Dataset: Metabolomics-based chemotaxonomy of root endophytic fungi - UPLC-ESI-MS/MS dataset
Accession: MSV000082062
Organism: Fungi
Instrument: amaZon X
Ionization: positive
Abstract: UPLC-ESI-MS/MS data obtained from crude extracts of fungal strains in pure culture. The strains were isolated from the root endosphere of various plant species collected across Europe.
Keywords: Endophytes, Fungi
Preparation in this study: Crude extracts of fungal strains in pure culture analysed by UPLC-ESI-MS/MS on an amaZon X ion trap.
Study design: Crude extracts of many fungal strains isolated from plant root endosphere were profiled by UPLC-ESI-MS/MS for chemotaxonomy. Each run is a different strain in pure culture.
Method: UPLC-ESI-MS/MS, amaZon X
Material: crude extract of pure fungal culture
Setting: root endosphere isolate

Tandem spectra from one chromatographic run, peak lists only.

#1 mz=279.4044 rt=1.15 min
107.046 | 14; 121.103 | 22; 123.089 | 7; 131.068 | 17; 135.113 | 7; 145.045 | 20;
147.103 | 8; 149.113 | 20; 151.076 | 10; 157.093 | 41; 158.147 | 7; 159.078 | 18;
163.051 | 8; 165.049 | 7; 170.038 | 17; 171.027 | 8; 173.102 | 15; 177.082 | 23;
181.121 | 13; 190.174 | 8; 191.097 | 9; 207.065 | 10; 208.034 | 100; 209.073 | 29;
210.057 | 9; 219.172 | 7; 234.071 | 11; 234.959 | 7; 235.865 | 7; 243.106 | 13;
259.089 | 7; 260.006 | 25; 260.933 | 7; 261.175 | 14; 264.017 | 48; 265.109 | 8

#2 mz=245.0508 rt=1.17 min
114.147 | 4; 120.024 | 78; 129.053 | 5; 131.080 | 11; 137.076 | 5; 144.081 | 30;
146.022 | 7; 147.023 | 5; 165.008 | 6; 166.986 | 6; 171.069 | 8; 173.078 | 11;
177.215 | 4; 185.001 | 12; 186.197 | 100; 187.145 | 9; 193.022 | 4; 196.899 | 5;
197.081 | 5; 199.097 | 35; 200.103 | 5; 200.937 | 12; 201.211 | 26; 201.805 | 6;
203.929 | 5; 209.080 | 11; 211.991 | 5; 214.924 | 6; 217.112 | 71; 219.898 | 5;
224.869 | 6; 225.090 | 8; 226.136 | 4; 227.016 | 22; 227.225 | 13; 228.115 | 6

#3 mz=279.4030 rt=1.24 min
105.090 | 9; 107.017 | 13; 109.126 | 14; 114.991 | 9; 121.098 | 11; 135.121 | 10;
137.080 | 17; 139.039 | 13; 149.148 | 26; 157.096 | 43; 163.079 | 29; 167.057 | 18;
169.079 | 16; 171.042 | 20; 175.118 | 12; 177.042 | 41; 183.995 | 8; 187.126 | 11;
189.147 | 10; 191.071 | 22; 201.161 | 21; 205.052 | 13; 207.035 | 21; 208.048 | 92;
209.038 | 11; 218.848 | 11; 234.010 | 12; 235.950 | 13; 241.120 | 13; 243.112 | 26;
245.167 | 21; 259.124 | 10; 259.913 | 16; 261.097 | 25; 263.039 | 8; 264.049 | 100

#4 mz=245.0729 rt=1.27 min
108.993 | 4; 120.090 | 70; 121.087 | 6; 143.058 | 8; 144.027 | 13; 150.985 | 10;
157.090 | 4; 159.141 | 4; 161.061 | 9; 167.094 | 6; 170.929 | 6; 172.105 | 5;
173.014 | 21; 175.159 | 12; 183.053 | 5; 186.183 | 63; 189.112 | 4; 195.241 | 4;
199.089 | 20; 200.086 | 9; 200.911 | 8; 203.037 | 5; 207.037 | 6; 209.157 | 12;
215.041 | 13; 216.125 | 4; 217.063 | 100; 225.066 | 16; 225.803 | 6; 226.141 | 9;
227.029 | 21; 227.158 | 4; 228.193 | 4; 231.991 | 9; 242.820 | 4; 243.169 | 5

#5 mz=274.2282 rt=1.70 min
144.050 | 14; 242.017 | 100; 243.034 | 8; 256.044 | 16; 257.057 | 3

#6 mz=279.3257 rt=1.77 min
109.132 | 15; 120.967 | 8; 122.973 | 9; 131.074 | 7; 134.991 | 9; 136.991 | 9;
137.138 | 6; 147.118 | 10; 149.159 | 19; 151.175 | 10; 157.067 | 21; 161.061 | 8;
165.069 | 7; 167.138 | 14; 169.113 | 7; 170.044 | 9; 171.123 | 17; 173.066 | 12;
176.066 | 9; 177.059 | 17; 181.017 | 10; 189.116 | 8; 190.989 | 23; 205.063 | 8;
207.069 | 10; 208.064 | 100; 209.029 | 14; 218.955 | 9; 232.033 | 13; 232.973 | 8;
235.939 | 7; 243.118 | 13; 245.193 | 12; 259.133 | 10; 261.046 | 20; 264.062 | 49

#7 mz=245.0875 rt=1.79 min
105.054 | 4; 116.988 | 3; 119.106 | 7; 120.098 | 100; 123.146 | 4; 132.991 | 3;
144.053 | 7; 159.053 | 4; 160.022 | 12; 161.093 | 6; 163.095 | 4; 167.960 | 3;
171.120 | 5; 172.108 | 3; 173.085 | 4; 181.007 | 4; 182.998 | 7; 184.178 | 3;
185.126 | 17; 186.199 | 76; 187.125 | 16; 197.223 | 4; 197.835 | 8; 199.058 | 23;
199.991 | 4; 201.009 | 6; 203.772 | 3; 207.991 | 3; 209.132 | 19; 215.116 | 5;
217.074 | 50; 219.866 | 6; 225.137 | 4; 226.046 | 22; 227.138 | 23; 228.053 | 8

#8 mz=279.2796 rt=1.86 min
105.145 | 8; 109.038 | 13; 121.128 | 17; 123.069 | 8; 131.088 | 13; 135.094 | 27;
137.033 | 7; 144.982 | 10; 148.026 | 8; 149.094 | 39; 157.114 | 46; 158.060 | 14;
159.111 | 8; 163.014 | 24; 167.004 | 18; 169.013 | 22; 170.106 | 15; 171.153 | 18;
172.085 | 8; 173.045 | 16; 177.154 | 22; 181.010 | 18; 184.086 | 10; 191.163 | 8;
203.072 | 9; 205.117 | 15; 206.978 | 12; 207.212 | 8; 208.088 | 100; 209.090 | 33;
237.105 | 15; 243.152 | 11; 259.093 | 18; 261.175 | 57; 261.914 | 14; 264.083 | 76

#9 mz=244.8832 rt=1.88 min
102.070 | 12; 108.077 | 4; 110.991 | 10; 115.920 | 10; 120.089 | 100; 125.042 | 6;
130.990 | 4; 133.042 | 6; 135.047 | 15; 143.052 | 4; 143.989 | 11; 151.990 | 4;
152.991 | 4; 171.115 | 4; 172.033 | 6; 175.100 | 12; 184.921 | 8; 185.120 | 7;
186.222 | 92; 187.062 | 14; 197.023 | 5; 199.128 | 33; 199.992 | 13; 201.014 | 16;
203.060 | 16; 208.997 | 8; 215.081 | 17; 216.146 | 4; 217.107 | 88; 218.209 | 5;
222.895 | 6; 225.092 | 7; 225.273 | 11; 226.031 | 70; 227.091 | 23; 228.120 | 19

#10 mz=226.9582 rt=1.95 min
108.959 | 4; 121.034 | 5; 145.053 | 2; 149.111 | 7; 151.115 | 3; 163.075 | 11;
165.119 | 7; 166.983 | 15; 171.140 | 10; 179.174 | 7; 182.998 | 100; 183.933 | 2;
184.929 | 3; 189.022 | 2; 191.017 | 12; 193.116 | 4; 197.080 | 5; 200.990 | 5;
202.115 | 3; 205.897 | 9; 207.081 | 20; 207.993 | 11; 208.115 | 4; 209.086 | 33;
209.989 | 3; 213.053 | 15; 224.959 | 2

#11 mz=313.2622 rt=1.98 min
100.992 | 26; 103.134 | 52; 109.106 | 70; 110.928 | 24; 129.105 | 48; 133.072 | 25;
137.088 | 59; 145.048 | 26; 149.022 | 25; 151.154 | 36; 169.084 | 60; 183.022 | 36;
184.053 | 30; 219.219 | 26; 237.129 | 65; 237.843 | 43; 239.066 | 38; 249.054 | 37;
253.135 | 31; 253.977 | 28; 256.957 | 39; 257.116 | 34; 269.121 | 63; 276.278 | 33;
277.344 | 60; 277.844 | 31; 279.030 | 44; 283.804 | 28; 285.195 | 25; 289.928 | 38;
293.187 | 100; 294.202 | 72; 295.212 | 51; 296.185 | 53; 297.168 | 42; 311.085 | 28

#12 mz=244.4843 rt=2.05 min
102.077 | 16; 117.055 | 9; 120.118 | 25; 123.154 | 18; 142.053 | 2; 145.002 | 10;
154.128 | 12; 165.115 | 4; 171.022 | 3; 172.965 | 4; 173.139 | 6; 174.989 | 2;
184.038 | 5; 186.177 | 100; 187.085 | 3; 194.960 | 3; 200.897 | 3; 202.823 | 6;
203.091 | 5; 207.210 | 2; 215.047 | 16; 215.226 | 3; 217.005 | 13; 224.042 | 5;
224.945 | 5; 225.216 | 4; 226.035 | 54; 227.085 | 5; 227.985 | 4; 228.243 | 10;
232.836 | 5

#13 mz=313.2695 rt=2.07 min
103.073 | 57; 109.077 | 98; 111.149 | 29; 123.072 | 40; 125.991 | 33; 132.991 | 76;
137.087 | 64; 147.093 | 38; 149.088 | 49; 159.116 | 35; 161.140 | 28; 162.969 | 27;
185.101 | 30; 190.965 | 28; 201.084 | 41; 209.107 | 28; 219.016 | 30; 238.828 | 45;
239.803 | 41; 246.085 | 27; 252.803 | 46; 253.157 | 31; 256.209 | 34; 256.949 | 63;
257.184 | 40; 268.101 | 28; 288.053 | 46; 293.063 | 60; 293.927 | 75; 295.039 | 29;
296.108 | 100; 303.770 | 34; 306.798 | 27

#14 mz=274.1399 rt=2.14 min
143.068 | 12; 144.058 | 100; 145.023 | 14; 161.023 | 2; 187.013 | 2; 227.913 | 4;
228.192 | 4; 229.112 | 2; 231.040 | 2; 242.048 | 66; 243.002 | 5; 244.219 | 3;
245.076 | 6; 254.044 | 5; 255.125 | 30; 256.086 | 39; 257.053 | 5

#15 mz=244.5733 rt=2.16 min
102.972 | 4; 120.052 | 64; 123.063 | 9; 133.081 | 5; 144.087 | 11; 161.108 | 22;
168.928 | 6; 170.051 | 5; 173.077 | 7; 183.046 | 15; 186.231 | 100; 197.020 | 12;
199.092 | 61; 200.991 | 15; 201.890 | 6; 206.990 | 8; 215.088 | 30; 216.113 | 24;
216.772 | 7; 217.116 | 24; 224.249 | 4; 224.905 | 8; 225.061 | 4; 226.059 | 97;
226.836 | 9; 227.232 | 11; 228.102 | 6

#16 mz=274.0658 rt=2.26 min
143.039 | 10; 144.059 | 100; 145.090 | 8; 161.016 | 7; 227.895 | 4; 228.068 | 2;
230.972 | 3; 235.728 | 2; 242.008 | 37; 243.003 | 3; 244.166 | 3; 245.180 | 8;
251.954 | 4; 255.095 | 30; 256.057 | 46; 257.100 | 6

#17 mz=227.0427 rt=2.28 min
109.128 | 3; 114.053 | 2; 131.057 | 6; 135.022 | 2; 137.053 | 4; 141.007 | 3;
143.022 | 2; 149.073 | 3; 150.897 | 2; 161.087 | 3; 163.086 | 5; 164.870 | 2;
165.196 | 4; 167.030 | 25; 168.994 | 3; 179.092 | 11; 182.053 | 2; 183.015 | 100;
184.021 | 5; 185.115 | 4; 189.110 | 12; 191.091 | 4; 195.116 | 3; 201.928 | 5;
207.077 | 61; 207.896 | 3; 208.135 | 18; 209.009 | 33; 209.105 | 5; 210.017 | 7;
211.896 | 2

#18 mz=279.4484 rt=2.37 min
107.097 | 18; 121.122 | 29; 126.115 | 9; 131.040 | 14; 135.116 | 26; 138.176 | 15;
145.079 | 34; 149.039 | 19; 156.984 | 38; 159.081 | 14; 160.122 | 11; 163.118 | 12;
168.091 | 18; 169.092 | 10; 171.176 | 21; 173.137 | 18; 177.066 | 31; 181.072 | 22;
187.017 | 21; 190.982 | 25; 198.136 | 12; 201.078 | 15; 205.155 | 30; 207.068 | 18;
208.100 | 93; 209.051 | 43; 214.053 | 9; 224.103 | 9; 233.017 | 13; 243.173 | 20;
259.249 | 10; 260.877 | 9; 261.072 | 11; 262.176 | 19; 263.225 | 20; 264.053 | 100

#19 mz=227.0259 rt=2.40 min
100.050 | 7; 108.960 | 4; 111.022 | 3; 114.101 | 8; 126.865 | 2; 127.121 | 3;
133.058 | 10; 140.928 | 2; 141.144 | 10; 143.104 | 7; 149.991 | 3; 150.997 | 3;
161.083 | 8; 163.022 | 5; 165.103 | 7; 165.971 | 3; 167.054 | 20; 168.990 | 5;
171.057 | 4; 179.060 | 12; 183.034 | 100; 188.209 | 4; 189.132 | 5; 197.114 | 12;
199.178 | 3; 201.912 | 6; 207.068 | 52; 208.016 | 9; 208.203 | 3; 209.048 | 36

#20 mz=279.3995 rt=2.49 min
105.077 | 12; 107.006 | 8; 109.056 | 8; 111.118 | 9; 120.950 | 9; 121.137 | 10;
123.011 | 8; 134.997 | 17; 136.934 | 8; 145.059 | 15; 146.969 | 7; 149.092 | 38;
151.077 | 8; 157.045 | 17; 159.109 | 12; 163.123 | 8; 166.048 | 16; 167.086 | 17;
173.051 | 18; 175.131 | 10; 177.067 | 20; 181.077 | 22; 187.050 | 10; 191.038 | 21;
205.003 | 14; 207.079 | 32; 208.094 | 100; 209.160 | 17; 218.097 | 12; 233.072 | 11;
242.928 | 9; 243.222 | 8; 245.102 | 19; 261.106 | 25; 263.216 | 18; 264.071 | 77

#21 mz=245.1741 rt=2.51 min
102.075 | 5; 109.021 | 5; 117.022 | 5; 120.090 | 100; 131.079 | 8; 145.084 | 4;
154.044 | 4; 155.053 | 6; 161.007 | 8; 163.084 | 4; 163.959 | 4; 173.029 | 6;
174.928 | 7; 183.038 | 15; 185.908 | 12; 186.200 | 90; 187.073 | 30; 189.076 | 7;
197.131 | 6; 199.029 | 24; 200.040 | 6; 201.212 | 5; 202.074 | 15; 203.897 | 10;
207.101 | 12; 208.991 | 6; 215.085 | 19; 217.074 | 66; 226.073 | 10; 227.160 | 21;
227.971 | 7; 233.990 | 4

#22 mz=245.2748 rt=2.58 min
115.022 | 3; 117.106 | 4; 120.061 | 82; 123.140 | 3; 131.041 | 21; 133.147 | 7;
141.046 | 4; 144.076 | 5; 145.093 | 4; 153.088 | 4; 155.116 | 3; 157.171 | 7;
161.071 | 6; 171.022 | 3; 172.084 | 3; 173.086 | 8; 183.006 | 10; 183.234 | 6;
185.090 | 18; 186.201 | 70; 187.071 | 12; 188.983 | 3; 191.022 | 5; 192.991 | 4;
199.059 | 6; 199.199 | 3; 199.960 | 7; 200.940 | 4; 201.204 | 10; 208.967 | 8;
215.125 | 33; 217.092 | 100; 222.959 | 3; 225.077 | 9; 226.274 | 3; 227.031 | 30

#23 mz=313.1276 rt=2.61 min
109.065 | 33; 113.116 | 23; 123.067 | 80; 133.114 | 54; 137.108 | 37; 139.063 | 28;
144.930 | 25; 149.107 | 40; 149.990 | 21; 191.087 | 20; 199.053 | 20; 215.088 | 41;
219.161 | 73; 224.121 | 19; 230.928 | 19; 234.866 | 100; 253.962 | 28; 255.217 | 44;
256.022 | 39; 257.122 | 48; 262.960 | 20; 271.896 | 47; 277.111 | 39; 283.090 | 30;
292.980 | 73; 293.709 | 27; 294.040 | 59; 294.703 | 46; 295.043 | 51; 295.234 | 25;
295.932 | 25; 297.184 | 31; 302.272 | 31; 307.772 | 23; 310.772 | 21; 311.058 | 20

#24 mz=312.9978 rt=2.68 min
102.991 | 50; 123.140 | 93; 129.959 | 21; 131.064 | 68; 133.060 | 72; 142.959 | 25;
145.046 | 39; 147.042 | 38; 166.022 | 30; 192.022 | 32; 197.085 | 24; 198.997 | 24;
204.935 | 46; 206.959 | 22; 214.991 | 22; 219.117 | 52; 237.239 | 96; 239.104 | 100;
249.049 | 36; 249.991 | 23; 251.114 | 48; 253.083 | 36; 257.209 | 86; 274.991 | 23;
275.184 | 22; 277.116 | 31; 280.926 | 34; 282.873 | 57; 292.900 | 21; 293.192 | 48;
294.097 | 75; 295.066 | 23; 296.022 | 50; 298.022 | 39; 300.022 | 29; 310.209 | 30

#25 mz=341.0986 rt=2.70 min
109.061 | 38; 114.053 | 44; 137.103 | 60; 161.053 | 46; 163.148 | 34; 164.990 | 43;
177.060 | 69; 196.052 | 48; 201.138 | 41; 215.116 | 44; 227.941 | 36; 247.062 | 45;
248.219 | 43; 254.308 | 34; 257.929 | 37; 258.274 | 52; 259.147 | 43; 272.338 | 100;
275.210 | 72; 279.116 | 40; 281.140 | 65; 282.255 | 92; 293.334 | 37; 294.039 | 47;
295.078 | 42; 297.097 | 36; 304.093 | 52; 312.093 | 65; 313.321 | 57; 319.790 | 55;
320.000 | 39; 321.019 | 35; 321.283 | 55; 321.952 | 48; 322.221 | 45; 322.919 | 70

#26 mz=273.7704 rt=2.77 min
143.034 | 19; 144.060 | 100; 145.055 | 10; 161.124 | 2; 214.029 | 4; 216.834 | 2;
227.109 | 5; 227.819 | 2; 228.017 | 2; 242.012 | 15; 244.166 | 3; 245.006 | 4;
250.088 | 4; 253.896 | 6; 255.054 | 34; 256.072 | 50; 257.160 | 6

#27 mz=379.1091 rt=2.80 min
133.120 | 31; 136.090 | 61; 145.027 | 31; 153.110 | 33; 157.051 | 68; 159.055 | 62;
164.116 | 30; 170.979 | 66; 171.178 | 30; 184.985 | 29; 195.101 | 40; 197.208 | 46;
211.127 | 60; 248.963 | 33; 249.939 | 29; 251.128 | 73; 252.221 | 29; 253.112 | 80;
269.217 | 43; 293.203 | 57; 295.210 | 82; 310.022 | 46; 314.253 | 37; 317.074 | 41;
319.933 | 40; 324.072 | 51; 331.189 | 33; 333.174 | 37; 334.215 | 48; 338.212 | 34;
356.651 | 31; 356.971 | 73; 360.903 | 63; 361.244 | 100; 362.073 | 98; 363.254 | 96

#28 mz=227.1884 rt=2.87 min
109.022 | 10; 113.958 | 6; 122.990 | 5; 141.097 | 15; 145.042 | 13; 146.021 | 6;
151.122 | 12; 159.052 | 6; 163.098 | 12; 165.113 | 9; 165.965 | 8; 167.001 | 18;
168.115 | 10; 169.068 | 22; 171.117 | 6; 179.092 | 14; 182.053 | 7; 182.996 | 100;
183.116 | 11; 185.053 | 13; 189.121 | 16; 197.209 | 7; 207.082 | 58; 208.035 | 12;
208.226 | 6; 211.897 | 10; 212.187 | 5; 213.053 | 9

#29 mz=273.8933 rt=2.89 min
143.011 | 14; 143.160 | 3; 144.047 | 100; 144.873 | 4; 145.114 | 11; 161.110 | 2;
162.136 | 2; 211.043 | 3; 227.978 | 6; 230.977 | 3; 237.168 | 3; 242.037 | 18;
245.132 | 5; 249.947 | 3; 250.728 | 2; 254.253 | 3; 255.078 | 25; 255.213 | 3;
256.088 | 43; 257.161 | 5; 272.117 | 2

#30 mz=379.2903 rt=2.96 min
135.116 | 21; 136.001 | 63; 157.050 | 33; 172.040 | 30; 177.047 | 52; 180.092 | 21;
195.101 | 45; 197.125 | 42; 213.053 | 30; 217.185 | 31; 241.069 | 22; 251.172 | 44;
252.075 | 24; 253.179 | 59; 268.016 | 100; 268.178 | 20; 280.936 | 40; 283.335 | 19;
295.157 | 30; 311.178 | 20; 318.151 | 21; 319.099 | 21; 319.904 | 44; 323.202 | 35;
334.119 | 33; 335.053 | 58; 337.039 | 23; 343.398 | 21; 346.903 | 45; 347.946 | 25;
360.129 | 36; 360.996 | 44; 362.007 | 55; 363.148 | 34; 365.078 | 24; 373.302 | 22

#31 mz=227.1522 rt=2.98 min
119.116 | 9; 122.999 | 5; 126.930 | 4; 134.991 | 7; 145.053 | 3; 147.065 | 4;
150.959 | 11; 161.022 | 4; 163.073 | 9; 167.182 | 4; 167.959 | 3; 169.047 | 5;
170.919 | 15; 181.022 | 4; 182.997 | 90; 183.928 | 5; 189.048 | 14; 194.882 | 4;
201.850 | 7; 207.052 | 100; 208.077 | 12; 209.047 | 20; 209.960 | 4

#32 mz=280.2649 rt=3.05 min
131.045 | 9; 133.054 | 5; 135.125 | 9; 145.077 | 10; 148.054 | 6; 149.095 | 7;
151.090 | 9; 157.095 | 7; 159.094 | 20; 161.058 | 24; 163.058 | 15; 169.061 | 9;
174.041 | 5; 176.080 | 19; 177.048 | 39; 178.066 | 18; 179.047 | 27; 186.092 | 12;
186.999 | 54; 188.073 | 7; 191.103 | 10; 192.129 | 10; 202.023 | 43; 203.057 | 9;
204.063 | 8; 205.078 | 42; 205.996 | 6; 208.060 | 100; 209.090 | 16; 220.044 | 13;
221.070 | 6; 230.047 | 6; 234.101 | 6; 248.050 | 15; 249.074 | 12; 262.048 | 13

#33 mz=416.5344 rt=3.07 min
135.022 | 3; 172.025 | 6; 206.049 | 3; 228.104 | 25; 229.051 | 5; 242.081 | 4;
245.076 | 100; 246.039 | 7; 246.199 | 3; 247.147 | 3; 251.100 | 3; 270.100 | 3;
296.211 | 4; 303.084 | 3; 305.069 | 3; 310.178 | 4; 319.928 | 3; 326.181 | 3;
329.897 | 3; 338.267 | 4; 351.960 | 3; 355.055 | 3; 357.166 | 3; 367.997 | 5;
369.241 | 8; 370.866 | 3; 376.023 | 3; 387.103 | 4; 388.835 | 4; 396.827 | 3;
397.157 | 13; 398.083 | 5; 399.155 | 9; 399.807 | 3; 400.161 | 5; 401.165 | 24

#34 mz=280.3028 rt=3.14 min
107.148 | 9; 121.059 | 10; 133.045 | 8; 135.016 | 14; 145.038 | 9; 148.033 | 13;
149.092 | 13; 151.029 | 8; 157.064 | 10; 158.084 | 8; 159.051 | 10; 161.084 | 26;
163.059 | 12; 167.138 | 10; 168.975 | 13; 171.108 | 9; 176.057 | 12; 177.024 | 23;
178.078 | 8; 179.083 | 25; 187.027 | 48; 188.018 | 14; 191.083 | 17; 192.027 | 10;
202.089 | 32; 205.019 | 32; 208.069 | 100; 209.059 | 13; 230.055 | 8; 242.008 | 8;
245.137 | 12; 247.935 | 13; 249.056 | 22; 262.080 | 21; 263.244 | 17; 264.015 | 39

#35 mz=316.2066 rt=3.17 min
123.117 | 15; 124.110 | 15; 128.052 | 22; 156.084 | 15; 159.084 | 19; 184.025 | 32;
191.053 | 26; 198.992 | 16; 203.021 | 17; 208.038 | 45; 213.022 | 24; 216.053 | 15;
225.928 | 24; 231.053 | 18; 244.070 | 28; 253.158 | 20; 254.105 | 18; 255.188 | 30;
255.994 | 39; 257.230 | 46; 269.078 | 18; 273.213 | 29; 273.866 | 17; 279.173 | 33;
281.140 | 15; 283.178 | 30; 296.227 | 30; 297.035 | 100; 298.156 | 40; 299.164 | 37;
300.022 | 41; 300.866 | 39; 308.084 | 26; 311.929 | 20; 312.870 | 27

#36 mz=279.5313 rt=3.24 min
105.104 | 18; 119.144 | 10; 121.040 | 39; 123.115 | 12; 131.091 | 18; 135.068 | 21;
137.016 | 13; 145.073 | 22; 149.166 | 20; 150.044 | 20; 157.048 | 56; 159.003 | 23;
161.051 | 12; 163.165 | 12; 168.991 | 10; 170.141 | 23; 171.056 | 42; 176.054 | 14;
177.039 | 49; 178.064 | 23; 179.013 | 15; 181.126 | 23; 187.168 | 14; 191.175 | 25;
205.020 | 14; 208.089 | 100; 209.097 | 39; 219.151 | 11; 234.043 | 10; 241.242 | 13;
243.243 | 11; 245.185 | 11; 261.085 | 29; 262.055 | 16; 263.175 | 28; 264.052 | 88

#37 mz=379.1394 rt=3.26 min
136.079 | 18; 157.071 | 10; 159.188 | 16; 171.174 | 16; 195.137 | 27; 197.232 | 11;
211.087 | 17; 213.084 | 12; 241.204 | 11; 248.137 | 38; 251.109 | 12; 268.020 | 100;
277.991 | 11; 284.053 | 11; 293.047 | 14; 294.034 | 17; 295.209 | 11; 299.085 | 10;
306.959 | 11; 308.967 | 10; 312.673 | 13; 316.962 | 13; 318.147 | 16; 332.004 | 12;
333.027 | 10; 334.155 | 27; 334.923 | 12; 337.919 | 24; 339.416 | 10; 342.004 | 15;
349.772 | 10; 359.032 | 27; 360.029 | 18; 361.112 | 31; 361.249 | 10; 362.053 | 13

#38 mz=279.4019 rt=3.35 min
107.022 | 9; 108.005 | 7; 115.070 | 13; 121.117 | 9; 135.014 | 18; 137.046 | 11;
139.099 | 9; 145.116 | 15; 148.136 | 10; 149.042 | 21; 151.008 | 10; 157.035 | 19;
159.051 | 8; 171.105 | 16; 172.147 | 11; 177.071 | 37; 181.056 | 18; 185.116 | 10;
187.068 | 11; 189.935 | 8; 193.120 | 8; 201.106 | 10; 205.023 | 9; 207.100 | 14;
208.055 | 100; 209.178 | 19; 220.112 | 13; 220.774 | 8; 243.962 | 9; 245.219 | 9;
259.933 | 18; 261.114 | 24; 261.973 | 22; 263.199 | 16; 264.069 | 97; 265.032 | 8

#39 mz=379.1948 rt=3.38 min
136.094 | 100; 143.990 | 22; 151.140 | 16; 157.039 | 33; 159.058 | 20; 171.083 | 37;
195.103 | 40; 197.043 | 17; 205.087 | 18; 213.137 | 19; 214.039 | 36; 229.178 | 26;
235.219 | 24; 246.077 | 16; 248.076 | 21; 251.111 | 18; 252.170 | 31; 253.147 | 56;
267.807 | 20; 268.041 | 61; 297.257 | 17; 309.362 | 33; 315.959 | 26; 319.052 | 24;
319.929 | 21; 331.988 | 26; 332.769 | 20; 333.012 | 43; 334.074 | 31; 342.956 | 20;
359.186 | 73; 360.053 | 51; 361.044 | 52; 361.306 | 31; 362.243 | 38; 369.056 | 33

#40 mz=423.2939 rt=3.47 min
189.036 | 21; 208.050 | 49; 220.017 | 22; 227.991 | 22; 231.116 | 23; 239.103 | 43;
261.982 | 24; 269.241 | 33; 292.803 | 23; 301.241 | 24; 309.709 | 29; 316.068 | 31;
335.111 | 49; 337.880 | 35; 343.178 | 20; 350.273 | 24; 361.025 | 34; 364.077 | 21;
375.961 | 32; 377.981 | 38; 379.022 | 43; 379.272 | 31; 380.052 | 27; 380.680 | 22;
386.040 | 28; 389.392 | 35; 391.088 | 28; 394.715 | 25; 398.440 | 27; 403.101 | 35;
404.223 | 74; 404.766 | 25; 405.156 | 100; 405.484 | 24; 406.109 | 97; 407.099 | 57
